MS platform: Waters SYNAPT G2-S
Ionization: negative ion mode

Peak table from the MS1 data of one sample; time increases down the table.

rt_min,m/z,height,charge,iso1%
14.45,212.001,5.7e4,-,-
14.45,373.039,5.5e4,-,-
14.45,191.941,5.3e4,-,-
14.45,397.070,4.6e4,-,-
14.45,355.028,4.2e4,-,-
14.45,286.965,3.0e4,-,-
14.45,235.062,2.7e4,-,-
14.45,216.983,2.7e4,-,-
14.48,214.879,2.4e5,-,-
14.48,168.886,1.8e5,-,-
14.48,332.969,6.8e4,-,-
14.48,252.913,4.2e4,-,-
14.48,371.070,3.1e4,-,-
14.48,527.969,2.4e4,-,-
14.51,187.861,2.3e5,-,-
14.51,491.022,2.1e5,-,-
14.51,528.963,1.7e5,-,-
14.51,189.858,1.5e5,-,-
14.51,141.867,1.4e5,-,-
14.51,459.161,1.4e5,-,-
14.51,197.893,9.3e4,-,-
14.51,143.865,9.2e4,-,-
14.51,122.894,7.1e4,-,-
14.51,411.976,6.3e4,-,-
14.51,170.832,5.8e4,-,-
14.51,212.981,5.7e4,-,-
14.51,500.031,4.8e4,-,-
14.51,185.026,3.9e4,-,-
14.51,606.905,3.6e4,-,-
14.51,289.975,3.0e4,-,-
14.51,284.988,2.7e4,-,-
14.51,287.029,2.4e4,-,-
14.51,556.120,1.9e4,-,-
14.55,224.001,3.3e5,1,13
14.55,282.990,2.1e5,-,-
14.55,222.830,1.9e5,-,-
14.55,224.826,1.7e5,-,-
14.55,528.972,1.6e5,-,-
14.55,461.979,9.2e4,-,-
14.55,176.836,7.4e4,-,-
14.55,226.823,5.7e4,-,-
14.55,144.045,5.6e4,-,-
14.55,622.905,4.7e4,-,-
14.55,234.856,4.2e4,-,-
14.55,264.980,4.1e4,-,-
14.55,381.025,4.1e4,-,-
14.55,546.963,4.0e4,-,-
14.55,385.046,3.6e4,-,-
14.55,118.992,3.5e4,-,-
14.55,277.943,2.6e4,-,-
14.55,160.039,2.2e4,-,-
14.58,460.982,4.2e5,-,-
14.58,505.979,3.9e5,-,-
14.58,201.801,2.6e5,-,-
14.58,506.986,2.5e5,1,31
14.58,373.818,2.5e5,-,-
14.58,375.817,2.3e5,-,-
14.58,125.873,2.3e5,-,-
14.58,209.833,2.0e5,-,-
14.58,426.024,2.0e5,-,-
14.58,164.835,1.9e5,-,-
14.58,161.849,1.8e5,-,-
14.58,163.846,1.7e5,-,-
14.58,255.821,1.3e5,-,-
14.58,496.960,1.3e5,-,-
14.58,257.818,1.3e5,-,-
14.58,459.977,1.2e5,-,-
14.58,186.858,1.1e5,-,-
14.58,498.954,1.0e5,-,-
14.58,416.997,9.4e4,-,-
14.58,165.842,5.2e4,-,-
14.58,259.815,5.0e4,-,-
14.58,184.876,5.0e4,-,-
14.58,203.845,4.7e4,-,-
14.58,314.734,4.6e4,-,-
14.58,333.852,4.5e4,-,-
14.58,559.959,4.4e4,-,-
14.58,556.957,4.4e4,-,-
14.58,587.129,4.4e4,-,-
14.58,312.736,3.9e4,-,-
14.58,419.001,3.8e4,-,-
14.58,562.946,3.7e4,-,-
14.58,164.929,3.5e4,-,-
14.58,157.863,3.1e4,-,-
14.58,502.954,3.0e4,-,-
14.58,159.858,2.9e4,-,-
14.58,129.867,2.6e4,-,-
14.58,303.786,2.6e4,-,-
14.58,322.765,2.3e4,-,-
14.58,275.489,2.0e4,-,-
14.62,477.986,2.4e5,-,-
14.62,219.846,2.4e5,-,-
14.62,221.841,1.6e5,-,-
14.62,127.870,1.5e5,-,-
14.62,383.845,1.1e5,-,-
14.62,283.987,1.0e5,-,-
14.62,449.032,8.8e4,-,-
14.62,196.983,6.2e4,-,-
14.62,555.957,5.2e4,-,-
14.62,497.955,5.1e4,-,-
14.62,223.837,3.8e4,-,-
14.62,357.839,3.4e4,-,-
14.62,301.951,2.9e4,-,-
14.62,367.917,2.2e4,-,-
14.62,268.822,2.1e4,-,-
14.65,215.868,2.6e5,-,-
14.65,217.863,2.0e5,-,-
14.65,573.965,1.1e5,1,40
14.65,502.070,1.0e5,-,-
14.65,527.008,9.6e4,-,-
14.65,385.842,8.1e4,-,-
14.65,580.930,7.8e4,-,-
14.65,560.937,6.4e4,-,-
14.65,544.954,5.9e4,-,-
14.65,518.941,5.2e4,-,-
14.65,577.914,4.6e4,-,-
14.65,564.956,4.2e4,-,-
14.65,589.940,3.7e4,-,-
14.65,673.889,3.5e4,-,-
14.65,475.029,3.3e4,-,-
14.65,581.922,3.1e4,-,-
14.68,545.969,6.9e4,-,-
14.68,340.840,6.4e4,-,-
14.68,365.878,6.0e4,-,-
14.68,172.830,4.4e4,-,-
14.68,168.836,3.6e4,-,-
14.68,393.877,3.3e4,-,-
14.68,182.899,2.5e4,-,-
14.68,378.784,1.9e4,-,-
14.73,294.828,2.0e4,-,-
14.73,230.023,2.0e4,-,-
14.76,443.759,3.2e4,-,-
14.76,208.929,3.1e4,-,-
14.80,195.909,4.7e4,-,-
14.80,344.812,3.2e4,-,-
14.80,207.978,1.6e4,-,-
